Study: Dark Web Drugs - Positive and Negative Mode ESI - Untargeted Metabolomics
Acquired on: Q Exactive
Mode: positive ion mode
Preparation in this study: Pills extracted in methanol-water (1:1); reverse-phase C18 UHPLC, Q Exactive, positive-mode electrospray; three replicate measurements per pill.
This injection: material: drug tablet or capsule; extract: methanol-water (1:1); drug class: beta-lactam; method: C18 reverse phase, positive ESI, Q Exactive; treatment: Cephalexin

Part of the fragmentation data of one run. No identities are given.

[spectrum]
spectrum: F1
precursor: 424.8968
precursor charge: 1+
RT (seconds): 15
Peak m/z     rel. int.
90.9766      100
203.0490     2
220.9343     68
288.9222     35
308.9842     2
309.2439     3

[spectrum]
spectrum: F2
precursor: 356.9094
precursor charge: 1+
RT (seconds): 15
Peak m/z     rel. int.
53.9101      5
89.0979      5
90.9766      100
109.9082     6
170.0534     6
212.8125     7
220.9350     54
242.8538     6
288.9215     21
293.1314     5

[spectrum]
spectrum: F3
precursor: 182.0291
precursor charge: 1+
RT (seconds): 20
Peak m/z     rel. int.
80.9448      2
116.9660     10
130.9818     13
144.9974     12
154.9807     2
156.9974     5
159.0130     100

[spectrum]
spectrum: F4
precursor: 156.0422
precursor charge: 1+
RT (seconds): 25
Peak m/z     rel. int.
72.9374      9
73.9380      2
74.0968      16
101.0519     2
113.9635     7
114.9661     7
130.0629     12
130.9818     3
131.0498     2
131.9742     3
132.9586     2
132.9781     13
156.0421     100

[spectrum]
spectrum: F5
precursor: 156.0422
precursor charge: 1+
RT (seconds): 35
Peak m/z     rel. int.
72.9373      5
73.9331      2
73.9378      4
74.0967      19
90.9476      2
112.1522     2
113.9638     7
114.9659     9
130.0630     15
131.9746     5
132.9771     5
156.0421     100

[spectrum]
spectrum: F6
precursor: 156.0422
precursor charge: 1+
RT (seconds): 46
Peak m/z     rel. int.
72.9373      8
73.9379      5
74.0967      15
85.0200      3
90.9477      5
113.9635     11
114.9664     4
115.9637     5
130.0630     12
131.9746     5
132.9587     4
132.9761     3
153.9111     3
156.0420     100

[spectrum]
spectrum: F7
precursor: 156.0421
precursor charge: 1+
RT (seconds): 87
Peak m/z     rel. int.
72.9373      5
73.9374      2
74.0968      14
74.1003      3
113.9636     8
114.9647     7
130.0627     11
130.1704     2
132.9767     5
134.9120     2
156.0419     100

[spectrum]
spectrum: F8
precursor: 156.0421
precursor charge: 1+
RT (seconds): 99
Peak m/z     rel. int.
52.0650      2
53.9398      2
72.9373      6
74.0966      16
84.0669      2
96.9374      3
113.9635     5
114.9658     5
115.9637     3
130.0625     12
131.9741     3
132.9762     4
140.0969     3
156.0420     100

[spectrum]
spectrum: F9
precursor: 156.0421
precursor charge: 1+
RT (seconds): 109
Peak m/z     rel. int.
66.8820      2
72.9375      3
73.9378      2
74.0967      14
83.9604      3
88.9345      2
91.9483      2
113.9634     6
114.9644     4
130.0628     13
132.9585     4
132.9762     3
147.0370     2
156.0420     100

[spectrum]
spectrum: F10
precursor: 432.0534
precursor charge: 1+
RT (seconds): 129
Peak m/z     rel. int.
56.9653      11
140.9971     8
159.0077     8
194.0122     6
207.0438     7
228.0001     10
229.9802     4
237.0995     4
255.0090     5
265.0298     6
283.0435     9
292.0611     6
310.7286     4
326.0809     14
342.0575     10
344.0906     8
360.0688     100
378.0789     12
404.0584     9
422.0686     11

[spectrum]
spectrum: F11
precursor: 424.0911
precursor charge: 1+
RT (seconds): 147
Peak m/z     rel. int.
51.9670      2
54.0215      2
62.9821      11
117.0041     3
143.0081     8
187.9754     46
195.0505     63
202.9986     58
204.0060     3
274.0116     5
378.1028     9
424.0912     100

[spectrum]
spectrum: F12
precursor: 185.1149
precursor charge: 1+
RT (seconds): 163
Peak m/z     rel. int.
84.9598      48
102.9704     10
116.0019     2
119.1092     2
119.9756     2
120.9806     4
125.9863     3
134.0125     3
143.9966     8
162.0074     15
180.0169     2
185.1147     100

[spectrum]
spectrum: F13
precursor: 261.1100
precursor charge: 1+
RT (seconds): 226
Peak m/z     rel. int.
125.8290     8
237.9088     10
261.1088     100

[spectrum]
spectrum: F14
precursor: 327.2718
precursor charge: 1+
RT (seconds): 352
Peak m/z     rel. int.
57.0214      3
77.0056      11
89.0597      8
95.0159      100
95.0857      4
113.0263     6
310.3109     11
327.2721     33

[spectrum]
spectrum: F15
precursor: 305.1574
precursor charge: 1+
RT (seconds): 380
Peak m/z     rel. int.
88.1065      7
90.9766      9
142.1376     7
305.1569     100

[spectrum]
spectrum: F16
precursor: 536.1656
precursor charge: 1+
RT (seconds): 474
Peak m/z     rel. int.
73.0470      11
91.0573      21
149.0448     16
167.0553     38
223.0640     4
225.0433     4
239.0955     5
281.0500     10
283.0302     3
299.0613     100
344.9773     11
359.0288     8
415.0364     10
502.8188     2
524.4063     2

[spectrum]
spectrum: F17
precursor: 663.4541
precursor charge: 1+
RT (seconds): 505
Peak m/z     rel. int.
57.0705      27
57.0728      4
58.9377      4
70.9154      4
91.9066      5
144.0528     6
145.8596     5
327.0760     26
383.1407     56
439.2045     66
495.2648     100
521.8671     5
551.3291     48
607.3863     26
649.1647     6

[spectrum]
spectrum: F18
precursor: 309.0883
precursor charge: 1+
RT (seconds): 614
Peak m/z     rel. int.
80.9476      2
90.9766      40
100.8496     2
121.9660     3
138.9925     3
139.1324     2
165.9131     2
186.9924     3
204.0186     4
210.0082     6
220.0139     2
220.8849     5
227.0355     10
227.1288     4
228.0193     12
229.0147     14
251.0359     4
252.2957     3
262.8867     2
268.0615     100
309.0885     11

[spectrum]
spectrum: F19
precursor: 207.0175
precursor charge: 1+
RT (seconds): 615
Peak m/z     rel. int.
115.9639     100
116.9717     5
133.9744     38
156.9905     5
165.9908     9
184.0013     15
